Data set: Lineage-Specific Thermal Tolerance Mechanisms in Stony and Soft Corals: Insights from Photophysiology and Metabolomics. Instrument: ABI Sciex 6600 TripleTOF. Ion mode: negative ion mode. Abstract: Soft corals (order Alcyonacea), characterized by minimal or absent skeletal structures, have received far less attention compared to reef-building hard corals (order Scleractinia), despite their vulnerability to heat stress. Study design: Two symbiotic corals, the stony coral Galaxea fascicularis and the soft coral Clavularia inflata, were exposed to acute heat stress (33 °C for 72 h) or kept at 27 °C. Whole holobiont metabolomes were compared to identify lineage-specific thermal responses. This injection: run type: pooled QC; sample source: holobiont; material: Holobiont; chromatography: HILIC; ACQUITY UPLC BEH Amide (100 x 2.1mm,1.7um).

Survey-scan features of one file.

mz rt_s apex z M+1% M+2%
90.010 6 2.1e7 - - -
116.929 9 2.5e7 - - -
126.970 9 2.7e7 - - -
83.025 9 2.5e7 - - -
85.004 12 9.9e7 - - -
83.025 15 2.8e7 - - -
92.025 15 2.8e7 - - -
90.010 15 2.0e7 - - -
85.004 17 9.9e7 - - -
332.347 19 7.7e8 3 43 -
331.681 19 7.6e8 3 39 -
333.012 19 4.6e8 3 39 -
331.016 19 3.2e8 3 34 -
333.678 19 1.9e8 3 37 -
458.048 19 1.4e8 2 43 -
413.893 19 1.4e8 2 26 -
459.046 19 1.3e8 2 35 -
460.044 19 9.5e7 2 30 -
480.037 19 8.2e7 2 35 -
412.895 19 8.0e7 - - -
481.035 19 7.4e7 2 41 -
415.890 19 6.9e7 1 37 -
510.015 19 5.6e7 2 36 -
456.072 19 5.1e7 2 37 -
457.048 19 4.8e7 2 42 -
509.017 19 4.4e7 2 41 -
457.071 19 4.0e7 2 42 -
482.034 19 3.5e7 2 48 -
411.897 19 2.5e7 - - -
455.073 19 2.5e7 - - -
845.147 19 2.3e7 1 34 62
392.079 19 2.2e7 - - -
508.018 19 2.2e7 2 42 -
748.836 19 2.1e7 - - -
395.144 19 2.1e7 2 39 -
413.396 19 2.0e7 - - -
711.530 19 1.8e7 - - -
390.082 19 1.6e7 - - -
440.058 20 1.2e9 2 40 -
441.057 20 1.1e9 2 38 -
439.060 20 6.2e8 2 40 -
114.926 20 5.3e8 - - -
442.055 20 5.1e8 2 39 -
765.191 20 1.9e8 1 41 67
354.316 20 1.9e8 3 39 -
354.981 20 1.7e8 3 36 -
116.923 20 1.5e8 - - -
353.650 20 1.4e8 3 39 -
763.194 20 1.1e8 1 40 -
414.892 20 1.1e8 - - -
355.647 20 8.7e7 3 33 -
422.069 20 8.1e7 2 39 -
319.689 20 5.6e7 3 30 -
423.069 20 5.6e7 2 32 -
769.188 20 5.6e7 1 34 18
421.072 20 5.4e7 2 28 -
282.070 20 5.4e7 2 26 -
352.984 20 5.0e7 3 51 -
283.068 20 4.9e7 - - -
320.354 20 4.1e7 3 44 -
356.313 20 3.6e7 - - -
491.999 20 3.5e7 2 72 -
443.005 20 3.4e7 2 37 -
511.014 20 3.3e7 2 36 -
479.039 20 3.3e7 2 53 -
492.998 20 3.0e7 1 41 -
801.170 20 2.8e7 1 48 104
415.393 20 2.7e7 - - -
461.042 20 2.7e7 2 43 -
491.001 20 2.6e7 - - -
391.081 20 2.3e7 2 41 -
319.024 20 2.1e7 3 61 -
729.213 20 2.1e7 - - -
309.706 20 1.9e7 - - -
518.002 20 1.8e7 - - -
517.003 20 1.8e7 2 50 -
308.375 20 1.8e7 - - -
727.217 20 1.7e7 - - -
342.995 20 3.5e7 3 38 -
333.646 20 3.4e7 3 47 -
343.661 20 3.1e7 3 47 -
309.041 20 2.6e7 3 29 -
254.109 20 2.5e7 - - -
342.330 20 2.2e7 3 50 -
425.094 20 2.0e7 - - -
334.311 20 1.8e7 - - -
235.073 21 1.2e9 1 12 -
293.078 21 3.2e8 1 14 -
476.982 21 1.5e8 - - -
731.244 21 9.9e7 1 33 72
478.979 21 9.5e7 - - -
474.985 21 8.7e7 1 17 -
260.068 21 7.7e7 1 15 9
693.249 21 5.0e7 - - -
510.943 21 5.0e7 - - -
512.940 21 4.7e7 - - -
263.068 21 3.4e7 - - -
279.062 21 2.9e7 - - -
508.946 21 2.8e7 - - -
735.238 21 2.7e7 1 57 24
